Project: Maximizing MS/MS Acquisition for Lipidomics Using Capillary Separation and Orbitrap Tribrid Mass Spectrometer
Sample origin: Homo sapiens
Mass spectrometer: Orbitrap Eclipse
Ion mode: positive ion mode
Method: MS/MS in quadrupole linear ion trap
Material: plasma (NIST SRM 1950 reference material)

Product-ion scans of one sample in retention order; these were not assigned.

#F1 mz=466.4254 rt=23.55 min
m/z	I
94.959	33
102.042	62
112.043	33
126.069	65
144.053	194
145.029	66
312.390	43
368.302	242
369.355	999

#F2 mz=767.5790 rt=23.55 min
m/z	I
86.043	40
146.990	62
183.974	999
185.039	103
584.441	158
708.492	45

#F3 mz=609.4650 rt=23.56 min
m/z	I
158.967	242
215.043	999
271.250	166

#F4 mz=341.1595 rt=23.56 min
m/z	I
56.984	191
71.065	130
72.981	999
75.020	46
83.021	57
91.022	964
95.095	102
97.053	54
99.000	721
123.016	59
285.188	60
299.066	63
323.125	82
324.874	426

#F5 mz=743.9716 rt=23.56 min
m/z	I
97.045	135
184.091	999
240.212	465
355.160	107
454.904	192
469.804	192
489.931	286
490.366	199
496.875	183
511.842	147
538.930	322
620.818	487
700.348	235
743.967	190

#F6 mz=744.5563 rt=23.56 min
m/z	I
81.075	32
95.097	31
146.974	435
184.088	999
185.108	195
186.105	78
385.296	94
563.560	724
600.573	144
622.545	749
687.566	476

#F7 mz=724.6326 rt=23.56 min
m/z	I
85.930	57
146.924	39
184.027	999
185.023	283
186.061	107
543.535	181
667.500	145

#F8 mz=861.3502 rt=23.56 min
m/z	I
74.013	183
81.005	85
92.998	30
95.115	93
104.081	30
184.136	222
185.189	73
292.204	45
310.235	64
313.389	38
601.168	31
601.562	999

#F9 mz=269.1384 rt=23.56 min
m/z	I
45.955	100
56.972	999
68.981	108
71.027	655
82.950	126
95.000	110
99.126	934
100.015	602
109.126	122
110.060	92
135.136	104
205.893	103
228.044	106
253.110	156

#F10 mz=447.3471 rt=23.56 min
m/z	I
56.976	272
71.105	375
73.004	128
86.017	110
91.039	169
99.011	130
133.046	144
149.013	999
150.045	297
164.816	115
165.147	124
199.094	125
361.107	124
361.940	274

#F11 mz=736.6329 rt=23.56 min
m/z	I
86.090	41
184.031	999
185.007	42
555.639	50
556.511	121
556.950	32

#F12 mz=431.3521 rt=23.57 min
m/z	I
56.990	43
69.001	54
84.999	36
111.116	34
119.120	999
135.063	343
147.092	34
165.087	36
166.003	41
167.063	130
167.993	60

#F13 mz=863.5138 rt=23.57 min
m/z	I
86.054	109
146.883	186
170.091	73
184.129	117
200.193	128
573.489	174
595.510	939
602.591	49
603.544	125
622.425	49
719.527	549
719.985	59
778.643	999
805.580	55

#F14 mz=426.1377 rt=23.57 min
m/z	I
70.986	90
74.010	84
75.936	119
101.029	256
135.151	105
184.070	103
228.887	999
270.943	277
326.193	181
348.961	211
355.746	755
369.285	115
383.987	246
408.995	85

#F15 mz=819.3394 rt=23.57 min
m/z	I
104.108	45
146.953	80
184.026	999
185.016	147
537.374	31
635.637	55
636.441	156
760.606	96

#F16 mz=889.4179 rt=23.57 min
m/z	I
84.973	62
118.958	67
146.940	144
299.256	68
327.391	311
344.388	75
568.609	999
600.367	66
613.572	660
621.487	102
622.574	466
746.540	470
805.712	652
806.401	76

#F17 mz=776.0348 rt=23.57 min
m/z	I
86.055	165
146.959	412
184.029	67
286.216	45
428.794	37
512.886	40
573.575	277
595.448	999
595.947	61
718.017	34
719.501	441

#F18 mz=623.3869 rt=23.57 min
m/z	I
66.903	104
80.940	175
83.061	71
91.007	105
93.093	82
95.075	218
119.112	129
121.004	87
123.058	75
133.140	78
337.315	296
455.204	186
511.334	999
567.361	845

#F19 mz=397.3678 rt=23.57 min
m/z	I
56.969	999
67.032	416
70.938	438
80.998	821
85.043	465
95.093	438
99.040	208
109.128	402
113.005	274
127.080	708
137.120	179
155.111	328
341.271	136
369.723	259

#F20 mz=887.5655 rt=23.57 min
m/z	I
80.954	68
121.066	97
146.900	80
183.964	83
341.236	78
347.289	74
361.336	87
441.386	120
503.301	77
597.447	76
619.416	289
627.550	999
743.369	83
802.436	176

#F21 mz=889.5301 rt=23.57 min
m/z	I
86.076	201
102.092	253
133.036	32
147.012	185
311.202	41
347.285	32
567.590	35
599.599	184
621.484	999
622.009	110
629.522	97
745.553	560
804.236	116
804.605	813

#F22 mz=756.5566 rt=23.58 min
m/z	I
183.943	999

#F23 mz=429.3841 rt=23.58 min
m/z	I
57.063	84
71.096	79
149.080	69
163.117	201
165.093	999
175.113	61
177.118	105
191.114	116
201.094	45
203.136	41
205.150	156
219.155	104
233.191	55
401.378	57

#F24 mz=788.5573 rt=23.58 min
m/z	I
69.019	71
81.088	178
83.079	110
86.082	76
97.133	145
152.037	88
166.175	82
184.077	999
266.314	149
267.276	132
284.298	77
292.312	995
310.252	575
490.118	259

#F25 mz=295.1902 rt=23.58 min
m/z	I
56.976	113
72.987	207
91.026	227
221.139	41
225.036	999
226.990	134
277.168	33

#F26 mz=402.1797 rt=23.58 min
m/z	I
98.975	999
100.031	348
129.026	162
148.981	211
171.180	258
221.071	278
222.033	374
225.066	551
225.928	668
239.039	412
240.091	495
296.144	519
300.032	294
347.231	351

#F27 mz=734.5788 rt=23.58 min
m/z	I
86.023	38
184.095	461
185.050	63
258.120	96
265.265	100
282.291	214
283.324	183
300.364	88
301.220	97
536.644	51
537.644	199
554.558	150
555.596	999
573.583	234

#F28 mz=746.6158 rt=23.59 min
m/z	I
86.099	114
146.986	367
184.075	640
185.069	161
186.013	46
385.230	70
523.588	46
563.239	48
563.609	999
600.584	165
622.547	656
687.568	824
688.101	55
746.617	458

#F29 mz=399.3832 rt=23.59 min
m/z	I
56.981	455
71.082	343
83.086	256
85.122	155
101.024	999
111.021	234
129.074	232
143.046	118
199.056	441
213.123	164
299.163	143
357.660	147
371.773	246
381.280	109

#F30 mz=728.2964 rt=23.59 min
m/z	I
86.077	33
184.064	999
185.074	110
286.314	365
